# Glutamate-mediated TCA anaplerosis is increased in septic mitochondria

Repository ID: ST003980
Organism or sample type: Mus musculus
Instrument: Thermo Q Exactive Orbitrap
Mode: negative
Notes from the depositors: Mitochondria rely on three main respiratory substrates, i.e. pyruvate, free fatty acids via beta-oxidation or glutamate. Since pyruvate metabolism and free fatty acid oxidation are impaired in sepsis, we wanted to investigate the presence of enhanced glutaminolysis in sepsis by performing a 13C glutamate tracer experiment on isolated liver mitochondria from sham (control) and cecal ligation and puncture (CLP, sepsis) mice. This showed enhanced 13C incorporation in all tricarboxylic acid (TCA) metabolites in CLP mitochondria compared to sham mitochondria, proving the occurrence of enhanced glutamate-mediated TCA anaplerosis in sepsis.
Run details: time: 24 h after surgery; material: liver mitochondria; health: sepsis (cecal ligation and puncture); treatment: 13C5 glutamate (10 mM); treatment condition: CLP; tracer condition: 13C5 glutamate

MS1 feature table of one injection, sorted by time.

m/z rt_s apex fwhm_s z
198.918 519 2.2e6 5 -
342.060 519 1.7e6 4 1
220.083 519 1.6e6 4 1
314.906 519 1.5e6 5 -
388.087 519 1.3e6 5 1
122.907 519 1.1e6 2 -
158.926 519 7.5e5 5 -
412.884 519 7.1e5 5 -
292.924 519 6.6e5 4 -
434.866 519 6.3e5 6 -
532.843 519 5.9e5 5 -
421.067 519 5.5e5 5 1
524.020 519 5.2e5 4 -
174.947 519 4.4e5 7 -
502.038 519 3.8e5 3 -
630.819 519 2.9e5 3 -
325.118 519 2.7e5 9 -
80.963 519 2.6e5 7 -
652.801 519 2.5e5 5 -
621.997 519 2.3e5 4 -
259.023 519 2.5e6 9 1
336.888 519 1.2e6 6 -
426.043 519 1.1e6 5 1
376.137 519 7.8e5 4 1
318.878 519 2.7e5 6 -
282.123 520 7.4e5 5 -
209.067 521 4.9e5 5 -
220.884 521 3.5e5 5 -
347.100 521 3.1e5 10 -
207.052 522 4.4e6 4 1
140.918 522 2.4e6 5 -
223.000 522 1.5e6 11 1
178.961 522 4.6e5 11 -
276.942 522 3.5e5 11 -
260.964 522 2.9e5 12 -
289.055 522 2.9e5 4 -
200.955 522 3.3e5 11 -
305.024 523 2.6e5 6 -
379.137 523 3.8e5 4 1
113.025 523 2.3e5 2 -
430.054 524 6.9e5 4 1
309.144 524 5.3e5 6 1
235.040 524 4.8e5 4 -
257.022 524 4.7e5 4 -
265.081 524 4.3e5 6 -
164.957 524 2.4e5 6 -
255.048 524 2.4e5 5 -
114.056 525 1.7e6 11 1
229.084 525 1.1e6 8 1
251.066 525 8.2e5 5 1
202.988 525 2.7e5 4 -
171.028 525 2.7e5 5 -
285.087 525 2.5e5 5 -
229.070 525 2.5e5 5 -
127.002 525 2.3e6 4 1
300.040 525 8.0e5 12 1
99.009 525 3.3e5 8 -
154.929 526 7.2e5 17 -
156.926 526 2.3e5 18 -
146.046 526 7.4e5 4 -
124.992 526 4.6e5 5 -
233.079 527 1.3e6 4 1
132.947 527 4.2e5 5 -
197.808 528 4.1e6 3 1
195.811 528 3.2e6 4 -
72.943 528 8.9e5 4 -
70.946 528 8.1e5 4 -
203.068 528 4.9e5 4 -
200.098 528 4.9e5 3 -
201.803 528 4.4e5 3 -
162.839 528 3.6e5 3 -
202.095 528 3.3e5 3 -
160.842 528 3.2e5 4 -
176.057 528 2.6e5 5 -
193.816 528 2.3e5 2 -
173.057 528 2.3e5 4 -
374.087 528 2.7e6 4 1
134.895 528 1.9e6 5 -
119.035 528 1.5e6 3 1
136.892 528 5.7e5 5 -
133.052 529 4.8e6 2 -
89.025 529 4.6e6 2 -
92.928 529 1.1e6 5 -
326.066 529 7.7e5 12 -
94.925 529 7.6e5 5 -
272.156 529 4.6e5 5 1
298.143 529 4.2e5 7 1
265.113 529 3.3e5 5 -
328.063 529 2.5e5 5 -
330.133 529 2.4e5 7 -
192.959 529 2.3e5 6 -
176.981 529 2.2e5 5 -
377.087 529 1.9e6 7 1
116.973 529 1.1e6 8 -
187.073 529 5.1e5 7 -
436.088 529 3.6e5 6 -
118.970 529 3.3e5 8 -
396.069 530 3.9e5 5 -
285.100 530 3.3e5 4 -
146.983 530 7.5e5 4 -
148.980 530 2.5e5 4 -
243.099 531 1.6e6 22 1
278.115 531 3.1e5 8 -
94.981 531 3.0e5 9 -
261.042 531 2.4e5 7 -
247.014 531 2.3e5 6 -
201.039 532 1.3e6 5 1
208.984 532 7.3e5 5 -
92.035 532 6.6e5 8 -
420.114 532 4.8e5 5 1
229.013 532 1.9e6 8 1
178.973 532 1.0e6 35 -
280.169 532 3.9e5 31 -
171.028 533 2.0e6 7 1
309.144 533 7.8e5 20 -
431.142 533 3.0e5 6 1
265.081 533 4.6e5 15 -
138.077 533 2.7e5 8 -
251.095 533 2.6e5 6 -
116.051 534 8.0e5 9 -
221.084 534 5.3e5 8 -
289.034 534 2.6e5 9 -
323.042 535 2.3e5 9 -
138.075 535 9.1e5 8 -
285.086 536 1.6e6 10 -
245.066 536 1.5e6 8 -
225.065 536 3.3e5 11 -
142.066 536 2.6e5 9 -
132.049 536 2.3e6 4 -
372.092 536 1.6e6 8 1
250.132 536 1.5e6 9 1
359.125 536 3.7e5 6 -
295.123 536 3.3e5 6 -
253.012 537 1.2e6 9 -
424.149 537 5.5e5 5 -
267.097 537 4.3e5 9 -
284.078 537 2.9e5 7 -
371.097 537 2.6e5 6 -
446.131 537 2.3e5 6 -
128.036 537 5.2e6 8 1
289.094 537 2.3e6 5 1
259.082 537 1.9e6 9 -
134.049 537 1.0e6 8 -
191.011 537 8.1e5 10 -
231.030 537 4.6e5 8 -
210.039 537 3.6e5 9 -
307.105 537 3.2e5 9 -
144.046 537 2.8e5 19 -
291.042 537 2.7e5 10 -
218.030 537 2.7e5 8 -
155.034 537 2.5e5 9 -
193.008 537 2.3e5 9 -
105.038 538 1.3e6 177 -
297.059 538 7.3e5 9 -
192.053 538 4.2e5 9 -
231.051 538 4.0e5 8 -
379.062 538 2.4e5 9 -
475.170 539 9.2e5 9 -
323.126 539 1.1e6 9 1
330.168 540 5.1e5 8 -
316.152 540 3.9e5 8 -
275.089 541 1.5e6 10 1
297.071 541 5.3e5 8 1
251.105 542 3.8e5 33 -
277.087 543 9.6e5 8 1
261.125 544 7.2e5 9 1
151.063 544 4.2e6 7 -
344.184 545 2.4e5 9 -
368.095 546 1.3e6 8 1
220.120 546 7.9e5 8 1
300.121 546 5.1e5 11 1
322.115 546 3.3e6 8 1
259.023 546 1.1e6 11 1
404.119 546 2.8e5 8 -
217.004 547 3.6e6 23 -
208.065 547 1.1e6 75 -
133.052 547 3.6e6 3 -
364.189 547 2.3e5 9 -
282.959 548 2.4e5 44 -
151.063 549 4.0e6 4 -
201.026 549 3.2e6 20 -
133.052 549 2.8e6 8 -
171.007 549 2.7e6 6 -
171.007 552 2.7e6 6 1
223.000 552 4.0e5 62 -
119.035 552 8.9e5 2 -
185.044 553 4.1e6 18 -
157.012 553 4.2e5 71 -
151.063 553 4.5e6 3 -
217.004 553 4.2e6 76 1
249.056 553 2.4e6 10 1
203.024 553 4.9e5 106 -
265.120 554 4.9e6 16 1
271.038 554 1.2e6 9 1
221.094 554 5.0e5 16 1
171.078 554 4.9e5 9 -
379.211 554 3.1e5 11 -
261.030 554 3.1e5 109 -
286.178 554 2.7e5 10 1
129.104 554 2.5e5 8 -
260.977 554 2.4e5 44 -
259.131 554 1.3e6 8 1
227.104 555 6.8e5 8 1
155.002 555 3.9e5 146 -
341.134 555 3.3e5 8 1
421.077 556 5.6e5 10 -
299.007 556 5.7e5 68 -
151.063 557 4.0e6 12 -
201.026 557 3.3e6 106 1
127.002 557 1.2e6 211 -
283.029 557 5.8e5 37 1
347.123 557 4.7e5 16 1
156.991 557 2.9e5 255 -
279.136 558 1.1e6 22 -
202.027 558 4.3e5 98 -
431.253 560 6.7e5 9 1
231.099 560 5.6e5 11 1
387.027 560 4.0e5 30 1
467.230 560 3.5e5 8 1
349.050 560 3.2e5 25 -
253.081 560 2.7e5 9 -
491.274 560 2.3e5 8 -
305.024 561 1.1e6 35 -
311.087 561 4.9e5 8 1
160.999 561 4.8e5 24 -
289.105 561 1.4e6 9 1
300.050 563 5.1e5 14 1
483.135 564 7.3e5 117 -
278.115 564 6.3e5 9 -
235.110 565 9.6e5 14 -
78.959 566 5.2e6 4 -
110.985 566 4.2e6 3 -
332.111 567 2.4e5 9 -
291.103 567 7.1e5 9 1
344.184 568 2.7e5 10 1
346.126 568 2.3e5 16 -
127.015 571 2.5e6 202 -
159.103 571 2.3e6 311 1
100.004 571 2.5e5 77 -
151.063 571 4.2e6 12 -
278.163 571 2.8e5 9 -
350.041 572 3.5e5 14 -
410.063 573 5.9e5 13 -
272.090 573 9.7e5 10 1
360.124 573 4.0e5 9 1
393.179 573 2.3e5 12 -
440.053 574 5.4e5 8 1
462.034 574 3.3e5 8 -
273.146 574 1.0e6 9 1
192.989 575 4.0e6 18 1
237.015 575 2.2e6 20 1
212.934 575 3.6e5 12 -
222.978 575 3.4e5 9 -
244.960 576 2.2e6 12 1
230.945 576 2.8e5 16 -
214.971 576 2.7e5 19 -
260.105 577 1.4e6 14 1
453.103 577 6.8e5 15 1
319.019 577 4.1e5 22 -
362.121 577 3.3e5 7 1
285.038 577 2.7e5 17 -
294.185 577 2.4e5 13 -
296.974 577 9.2e5 21 -
326.964 577 3.7e5 13 -
374.194 577 2.5e5 11 1
378.935 577 2.3e5 9 -
119.035 578 1.1e6 64 -
168.944 578 4.9e5 17 -
75.009 578 2.1e6 376 1
274.992 578 8.9e5 19 -
73.030 578 3.0e5 90 -
166.018 581 2.8e5 12 -
151.063 581 4.2e6 5 -
399.274 582 3.2e5 12 1
318.150 583 2.6e5 10 -
310.103 584 1.9e6 8 -
392.106 584 2.3e5 8 -
151.063 584 4.6e6 10 -
126.031 585 2.6e5 377 -
342.113 585 6.7e5 122 -
118.030 586 4.2e5 445 -
423.113 586 3.7e5 120 1
402.135 586 3.2e5 117 -
288.136 588 2.3e5 8 -
341.110 588 4.8e6 126 -
217.084 589 6.0e5 9 1
136.041 589 5.4e5 451 -
401.131 590 2.1e6 118 -
279.085 591 1.8e6 13 1
540.280 591 2.8e5 8 -
311.108 592 6.2e5 14 1
278.163 596 1.3e6 9 1
355.150 597 4.3e5 8 1
330.168 597 2.9e5 11 1
273.146 597 4.6e6 9 1
304.131 597 2.2e6 8 1
386.134 597 2.2e5 9 -
241.120 598 3.0e5 9 -
151.063 599 4.1e6 3 -
164.003 599 6.5e5 9 -
133.992 599 3.6e5 8 -
322.045 600 3.5e5 17 -
274.121 601 1.8e6 19 1
236.041 602 3.2e5 16 -
188.018 603 2.3e6 17 -
143.992 604 2.4e6 16 -
146.966 604 2.3e6 8 -
404.106 604 8.9e5 15 1
187.073 604 3.0e5 13 -
279.136 605 4.4e5 13 -
119.947 605 2.6e5 18 -
130.051 606 1.4e6 14 -
88.041 606 2.5e5 14 -
267.097 608 2.4e6 11 1
349.100 609 3.5e5 11 1
344.184 610 2.7e5 16 1
151.063 611 4.6e6 11 -
316.189 611 4.6e5 16 1
346.163 611 2.3e5 14 -
445.158 612 4.7e5 95 -
122.025 613 1.7e6 283 -
162.020 613 6.1e5 243 1
233.066 613 4.0e5 129 -
163.004 613 2.3e5 55 -
113.025 614 2.5e5 291 -
231.099 614 3.5e6 12 1
253.081 614 3.3e6 11 1
306.147 614 1.3e6 11 -
116.072 614 7.5e5 12 -
213.089 615 1.9e6 11 1
335.085 615 6.0e5 11 -
150.056 615 3.5e5 292 -
187.109 615 3.9e5 144 -
305.019 615 3.1e5 8 -
151.063 617 4.8e6 4 -
662.103 618 6.1e5 8 1
300.194 618 6.2e5 9 1
110.976 619 8.5e5 16 -
87.009 619 8.4e5 201 -
119.035 619 8.0e5 8 -
136.992 619 2.9e5 8 -
300.103 621 2.8e5 8 -
387.190 622 2.9e5 20 1
263.071 623 4.1e6 13 1
316.152 623 6.0e5 10 -
151.063 624 4.7e6 8 -
330.168 624 6.9e5 11 1
259.023 625 4.9e5 17 -
214.182 626 4.3e6 23 -
173.045 626 1.7e6 136 -
357.179 626 1.3e6 8 1
115.040 626 9.2e5 35 1
286.178 626 7.3e5 60 -
255.048 626 6.4e5 91 -
375.155 626 4.6e5 19 1
417.200 626 3.6e5 10 1
393.156 627 6.7e5 10 1
277.093 627 2.4e5 70 -
478.246 628 2.7e5 12 -
442.269 628 6.8e5 12 1
401.206 629 2.3e5 11 1
502.290 630 3.5e5 12 -
201.089 631 1.6e6 13 1
317.076 631 2.4e5 14 -
295.094 632 2.7e6 15 1
277.124 632 1.7e6 10 1
313.100 632 3.6e5 8 -
349.050 632 3.5e5 73 -
331.142 632 8.2e5 13 1
343.131 633 1.4e6 16 1
344.184 634 2.2e5 12 -
245.115 635 2.5e6 2 -
290.115 636 1.3e6 16 -
119.035 638 7.5e5 45 -
183.028 638 3.5e5 43 -
311.108 639 9.7e5 15 -
363.216 639 2.8e5 18 -
334.178 639 6.3e5 28 -
302.137 639 3.5e5 13 1
296.185 639 3.0e5 44 -
311.073 639 2.6e5 43 -
625.162 640 2.8e5 6 1
267.047 641 9.2e5 120 -
358.199 642 3.9e5 18 -
267.097 642 2.6e5 13 -
227.054 642 2.4e5 42 -
201.125 642 6.3e5 13 1
327.118 642 5.2e5 15 1
346.163 642 2.7e5 20 1
304.131 642 2.6e5 9 -
374.231 643 2.4e5 11 1
309.110 644 5.2e5 9 1
349.100 644 2.8e5 15 -
314.209 645 1.1e6 11 -
229.070 645 2.8e6 43 -
401.205 645 2.4e5 11 -
230.073 647 2.3e5 42 -
282.104 649 2.8e6 9 1
277.087 649 5.1e6 14 1
304.086 649 2.2e5 13 -
